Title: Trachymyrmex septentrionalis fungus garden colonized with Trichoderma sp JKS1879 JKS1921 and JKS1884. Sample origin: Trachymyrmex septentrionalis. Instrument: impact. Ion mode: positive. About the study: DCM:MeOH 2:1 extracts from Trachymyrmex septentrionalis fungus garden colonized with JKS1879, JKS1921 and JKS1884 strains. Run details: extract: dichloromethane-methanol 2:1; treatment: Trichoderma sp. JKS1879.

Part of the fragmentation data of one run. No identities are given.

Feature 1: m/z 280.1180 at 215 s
95.056   6, 133.106   4, 145.070   3, 150.053   4, 151.047   6, 166.053   8, 178.051   100, 179.056   3, 187.030   6, 192.069   42, 193.071   4, 234.112   28, 235.117   4, 251.085   4

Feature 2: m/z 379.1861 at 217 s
120.084   6, 123.046   5, 166.051   10, 178.051   19, 204.066   13, 220.062   15, 220.097   100, 221.103   9, 222.073   8, 232.061   19, 234.112   28, 235.119   6, 245.227   5, 254.046   4

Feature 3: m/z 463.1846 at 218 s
133.106   9, 146.075   7, 151.075   7, 187.146   9, 220.101   9, 258.095   7, 269.149   7, 279.039   8, 287.137   7, 301.070   7, 375.259   9, 428.004   7, 433.210   9, 463.182   100

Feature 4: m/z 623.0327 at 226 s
289.943   7, 331.954   10, 351.960   9, 393.970   21, 413.976   16, 415.972   15, 455.987   18, 457.982   7, 475.993   23, 477.989   36, 540.006   100, 541.008   13, 558.017   30, 623.032   92

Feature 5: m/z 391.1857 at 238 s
119.092   6, 164.038   7, 166.053   6, 178.051   81, 179.052   7, 192.068   21, 194.046   8, 222.039   8, 232.102   17, 234.114   100, 235.114   7, 250.108   6, 266.080   5, 278.104   6

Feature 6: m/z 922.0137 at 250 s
97.057   8, 146.061   10, 157.085   5, 164.074   5, 192.068   8, 218.133   7, 301.103   6, 304.127   5, 337.172   7, 557.300   7, 577.252   6, 621.744   5, 790.001   6, 922.012   100

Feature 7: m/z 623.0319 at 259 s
289.943   6, 331.955   12, 351.959   6, 393.970   26, 413.975   14, 415.972   12, 455.986   19, 457.985   6, 475.992   21, 477.988   35, 540.005   100, 541.007   12, 558.016   33, 623.032   87

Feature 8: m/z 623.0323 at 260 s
289.943   8, 331.953   13, 351.960   8, 393.970   23, 413.976   12, 415.972   13, 455.985   20, 457.982   7, 475.993   25, 477.989   37, 540.004   100, 541.007   11, 558.015   32, 623.031   90

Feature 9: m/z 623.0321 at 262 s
331.955   11, 351.958   8, 393.969   19, 413.976   15, 415.973   13, 455.987   17, 457.982   6, 475.993   23, 477.989   39, 540.005   99, 541.007   12, 558.016   30, 559.020   5, 623.032   100

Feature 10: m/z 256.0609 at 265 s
155.052   7, 158.063   45, 159.071   13, 172.081   8, 182.064   13, 184.082   10, 186.054   14, 200.071   20, 212.071   100, 213.076   11, 214.046   14, 228.065   38, 229.072   16, 256.059   60

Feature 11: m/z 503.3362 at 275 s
105.077   25, 107.090   24, 119.090   24, 145.104   41, 173.136   44, 175.150   47, 185.131   24, 187.149   52, 203.143   48, 231.139   26, 233.155   44, 455.316   42, 501.323   60, 503.331   100

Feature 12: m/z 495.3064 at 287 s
161.067   4, 181.129   4, 211.108   4, 217.146   4, 243.177   4, 246.060   4, 253.152   5, 255.153   5, 311.238   4, 437.266   52, 438.279   25, 439.281   6, 493.272   5, 495.304   100

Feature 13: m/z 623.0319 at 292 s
331.954   14, 351.961   10, 393.970   22, 413.976   18, 415.971   16, 455.986   19, 457.982   7, 475.993   25, 477.989   44, 478.988   7, 540.006   100, 541.008   13, 558.016   34, 623.032   91

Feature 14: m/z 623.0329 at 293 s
289.942   7, 331.954   10, 351.958   9, 393.970   25, 413.976   18, 415.972   12, 455.987   21, 457.982   6, 475.993   25, 477.988   40, 540.005   100, 541.009   12, 558.016   33, 623.032   88

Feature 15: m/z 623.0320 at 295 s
289.942   7, 331.954   11, 351.958   8, 393.969   23, 413.977   17, 415.972   14, 455.987   21, 457.981   6, 475.994   20, 477.989   37, 540.006   99, 541.010   11, 558.016   33, 623.032   100

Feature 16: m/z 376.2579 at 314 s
125.076   3, 208.146   5, 209.129   26, 210.116   3, 218.130   10, 219.117   3, 275.176   14, 292.201   30, 293.187   19, 294.188   3, 302.185   40, 303.189   5, 358.249   4, 376.257   100

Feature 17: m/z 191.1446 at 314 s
103.059   6, 105.074   12, 107.054   100, 108.059   5, 121.069   34, 131.052   7, 132.060   20, 133.066   12, 135.085   8, 145.067   10, 146.075   27, 147.079   6, 149.098   5, 161.098   24

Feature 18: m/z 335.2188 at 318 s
107.092   5, 123.116   6, 132.098   5, 134.068   6, 135.140   6, 145.052   5, 161.094   6, 161.128   6, 178.991   6, 199.017   13, 207.102   8, 213.028   7, 333.200   30, 335.218   100

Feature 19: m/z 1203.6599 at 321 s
211.151   5, 217.128   8, 237.093   7, 242.153   8, 247.098   7, 261.108   5, 299.173   7, 357.199   6, 373.190   7, 391.190   6, 573.299   6, 601.323   6, 701.398   7, 1203.660   100

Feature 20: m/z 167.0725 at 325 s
95.055   61, 96.058   6, 111.048   7, 121.033   100, 121.067   6, 122.038   6, 123.048   70, 123.085   4, 124.052   3, 139.039   8, 149.065   15, 150.063   4, 151.077   32, 167.074   5

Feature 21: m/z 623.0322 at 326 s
289.941   6, 331.952   12, 351.961   7, 393.969   23, 413.977   14, 415.971   15, 455.987   19, 457.982   6, 475.993   22, 477.988   36, 540.006   95, 541.007   12, 558.016   32, 623.032   100

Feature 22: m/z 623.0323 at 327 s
287.947   7, 331.953   12, 351.959   9, 393.969   24, 413.976   17, 415.973   14, 455.986   19, 457.982   6, 475.993   21, 477.989   36, 540.006   100, 541.008   11, 558.016   35, 623.031   100

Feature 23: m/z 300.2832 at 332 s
105.073   18, 140.147   81, 161.138   20, 209.153   35, 251.255   24, 252.267   18, 264.265   25, 265.260   18, 270.280   98, 280.263   41, 281.277   20, 282.279   100, 284.295   21, 298.311   53

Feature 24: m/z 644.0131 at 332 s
261.219   4, 270.274   4, 279.232   7, 282.279   25, 300.289   18, 301.300   3, 318.300   83, 319.304   6, 331.186   39, 332.191   7, 333.205   7, 335.218   100, 336.221   7, 644.006   7

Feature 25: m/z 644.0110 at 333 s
199.110   4, 318.299   7, 331.187   100, 332.189   16, 333.204   11, 334.215   4, 335.216   18, 336.229   4, 644.009   4

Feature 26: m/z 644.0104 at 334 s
159.117   10, 173.095   8, 220.039   7, 275.184   7, 279.234   12, 331.185   100, 332.191   13, 333.203   10, 334.200   10, 335.218   45, 336.226   16, 353.136   7, 582.125   7, 644.005   21

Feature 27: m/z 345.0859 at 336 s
109.106   10, 149.091   7, 223.040   8, 223.211   7, 245.064   6, 247.090   8, 253.060   8, 261.102   7, 275.083   85, 276.083   15, 277.217   6, 285.198   6, 303.080   10, 345.085   100

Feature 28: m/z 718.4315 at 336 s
169.133   24, 184.076   43, 197.131   32, 270.144   47, 296.198   12, 300.193   100, 301.195   13, 355.200   51, 356.202   17, 393.257   10, 399.261   17, 440.249   54, 469.274   11, 653.354   28

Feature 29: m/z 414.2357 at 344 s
95.090   2, 108.093   2, 119.059   2, 119.089   7, 134.110   2, 147.125   2, 161.100   2, 321.220   2, 329.170   7, 355.202   2, 379.269   2, 396.225   46, 397.227   8, 414.234   100

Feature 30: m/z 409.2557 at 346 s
113.026   4, 155.084   6, 156.039   6, 169.051   13, 183.063   5, 209.119   7, 225.114   7, 226.114   7, 247.084   8, 280.164   11, 293.174   8, 321.169   100, 322.164   13, 397.227   5

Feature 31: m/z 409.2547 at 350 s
118.082   4, 153.052   5, 157.109   6, 226.117   4, 277.179   6, 277.220   5, 280.163   7, 281.135   37, 282.149   4, 293.172   7, 293.213   4, 321.167   100, 322.170   31, 409.251   6

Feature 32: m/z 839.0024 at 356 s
270.144   33, 282.181   43, 355.196   72, 356.200   20, 383.231   25, 395.266   14, 440.249   80, 468.281   26, 484.308   16, 541.333   100, 542.343   15, 653.369   19, 654.363   17, 738.410   27

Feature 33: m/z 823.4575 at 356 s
128.073   16, 256.131   32, 257.113   95, 258.119   12, 284.159   14, 333.200   9, 342.207   14, 355.192   16, 369.213   18, 370.197   100, 371.197   15, 440.250   12, 455.251   47, 456.254   19

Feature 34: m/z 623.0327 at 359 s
289.944   9, 331.953   12, 351.960   9, 393.968   25, 413.975   17, 415.972   16, 455.987   19, 457.982   6, 475.993   26, 477.989   45, 540.006   100, 541.009   10, 558.015   36, 623.033   97

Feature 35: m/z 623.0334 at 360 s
289.942   6, 331.953   12, 351.960   9, 393.969   20, 413.976   14, 415.973   12, 455.987   19, 457.981   7, 475.992   20, 477.988   37, 540.006   97, 541.008   13, 558.016   31, 623.032   100

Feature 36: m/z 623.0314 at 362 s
211.143   9, 289.944   7, 324.227   9, 331.951   13, 393.969   23, 413.975   16, 415.972   15, 455.987   17, 475.993   22, 477.988   41, 540.005   96, 541.007   13, 558.014   33, 623.031   100

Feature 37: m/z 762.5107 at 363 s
184.075   50, 185.078   7, 186.078   3, 270.142   2, 319.223   3, 320.229   2, 464.292   2, 465.294   2, 467.310   2, 744.500   2, 762.510   100

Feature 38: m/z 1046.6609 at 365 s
169.099   3, 184.076   2, 197.129   2, 211.144   4, 217.134   2, 238.122   2, 242.149   4, 257.123   4, 367.168   2, 369.211   2, 370.204   2, 453.304   2, 487.222   2, 1046.663   100

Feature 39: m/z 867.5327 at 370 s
296.196   23, 300.156   24, 381.248   30, 413.238   48, 498.291   100, 499.294   25, 523.323   27, 608.374   37, 612.407   70, 613.408   29, 711.403   61, 810.472   28, 839.535   37, 840.540   21

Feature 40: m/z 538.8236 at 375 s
289.153   2, 338.688   4, 339.190   2, 352.195   3, 361.199   3, 381.212   2, 466.269   2, 520.810   5, 521.314   3, 529.818   26, 530.319   17, 530.820   6, 536.609   2, 538.823   100

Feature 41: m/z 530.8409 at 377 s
118.126   47, 184.173   30, 212.164   94, 213.170   20, 269.150   8, 269.186   100, 270.186   16, 299.169   7, 340.260   15, 362.244   14, 368.250   22, 369.255   10, 463.260   8, 529.309   14

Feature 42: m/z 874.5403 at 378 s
296.196   18, 300.155   37, 381.250   27, 413.238   59, 498.292   23, 512.307   100, 513.311   27, 523.322   19, 608.377   31, 612.408   57, 613.412   20, 725.422   33, 824.489   17, 839.538   27

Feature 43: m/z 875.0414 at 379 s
184.075   100, 300.156   51, 381.249   51, 399.223   35, 413.240   55, 498.292   97, 499.295   29, 512.308   91, 523.323   35, 608.378   46, 612.407   84, 634.387   36, 725.419   56, 839.537   34

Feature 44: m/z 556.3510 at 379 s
131.073   2, 133.088   12, 146.097   2, 155.102   2, 177.112   10, 188.104   3, 210.118   2, 221.138   4, 257.112   5, 283.180   2, 370.199   2, 525.287   2, 553.345   2, 556.350   100

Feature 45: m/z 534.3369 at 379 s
102.075   1, 133.089   6, 134.088   1, 144.079   2, 166.089   2, 177.115   6, 188.108   2, 212.168   1, 221.135   2, 283.177   2, 525.291   2, 531.820   1, 532.329   1, 534.336   100

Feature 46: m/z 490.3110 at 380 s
133.090   7, 144.079   1, 166.090   1, 175.099   1, 177.114   5, 188.106   1, 221.135   1, 283.174   1, 287.150   1, 481.266   1, 487.302   1, 487.795   1, 487.824   1, 490.311   100

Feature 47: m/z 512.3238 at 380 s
133.090   6, 144.081   1, 166.091   1, 177.114   4, 178.120   1, 188.108   2, 210.118   1, 221.139   2, 283.173   1, 425.222   1, 481.263   1, 509.322   1, 509.828   1, 512.324   100

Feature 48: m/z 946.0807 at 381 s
282.181   8, 355.196   19, 440.249   33, 441.252   8, 653.362   25, 654.363   10, 738.416   35, 739.417   14, 754.482   100, 755.485   45, 756.488   11, 768.496   17, 769.500   11, 851.500   12

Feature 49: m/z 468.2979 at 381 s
102.073   1, 133.090   10, 134.091   1, 144.081   1, 175.101   1, 177.115   7, 178.123   1, 221.139   2, 235.166   1, 283.183   1, 437.234   2, 465.290   1, 465.791   1, 468.298   100

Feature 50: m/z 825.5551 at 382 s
133.089   1, 269.186   1, 340.221   3, 341.225   1, 453.305   3, 454.309   1, 538.357   2, 539.359   1, 595.380   1, 825.556   100

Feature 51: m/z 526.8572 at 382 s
118.126   18, 198.186   54, 226.180   94, 257.124   13, 271.140   17, 271.176   21, 283.202   100, 284.205   22, 299.170   36, 328.199   16, 354.275   19, 356.192   30, 382.269   38, 467.322   15

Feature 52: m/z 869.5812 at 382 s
256.130   1, 282.143   1, 296.196   2, 300.155   3, 327.202   1, 355.198   1, 381.246   1, 413.240   2, 440.248   1, 498.290   3, 612.406   1, 648.403   1, 725.416   1, 869.581   100

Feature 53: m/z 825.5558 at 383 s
133.089   1, 340.223   1, 825.556   100

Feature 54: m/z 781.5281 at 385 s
184.075   21, 781.529   100

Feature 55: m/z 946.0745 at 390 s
282.180   15, 355.197   30, 440.249   55, 441.252   14, 653.361   45, 654.362   13, 738.416   47, 739.418   20, 755.466   87, 756.471   38, 768.498   56, 769.487   100, 770.486   39, 837.485   24

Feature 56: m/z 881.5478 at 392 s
296.196   24, 300.154   49, 381.248   38, 413.238   84, 498.288   71, 499.294   23, 512.308   100, 513.310   29, 608.377   24, 612.410   54, 626.422   36, 711.403   24, 739.438   31, 839.532   25

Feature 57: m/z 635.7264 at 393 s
197.130   27, 199.109   55, 242.151   16, 270.145   100, 271.148   14, 282.181   58, 299.171   33, 319.224   12, 355.197   97, 356.200   19, 384.222   21, 395.263   16, 440.248   37, 523.321   13

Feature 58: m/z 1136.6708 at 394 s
270.143   9, 355.198   49, 356.199   9, 440.249   100, 441.252   24, 568.308   19, 653.364   64, 654.366   25, 738.415   97, 739.420   38, 740.424   9, 851.498   23, 852.503   12, 1136.677   9

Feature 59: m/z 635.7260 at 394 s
197.130   26, 199.109   62, 242.148   14, 270.145   100, 271.145   13, 282.182   59, 299.170   42, 319.222   19, 355.197   98, 356.201   25, 374.240   12, 384.224   13, 395.267   14, 440.251   25

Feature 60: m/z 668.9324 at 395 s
212.166   32, 269.185   79, 270.188   13, 299.171   28, 340.258   35, 356.191   18, 368.253   100, 369.256   21, 384.222   14, 453.306   63, 454.308   17, 469.276   19, 512.284   18, 597.337   15
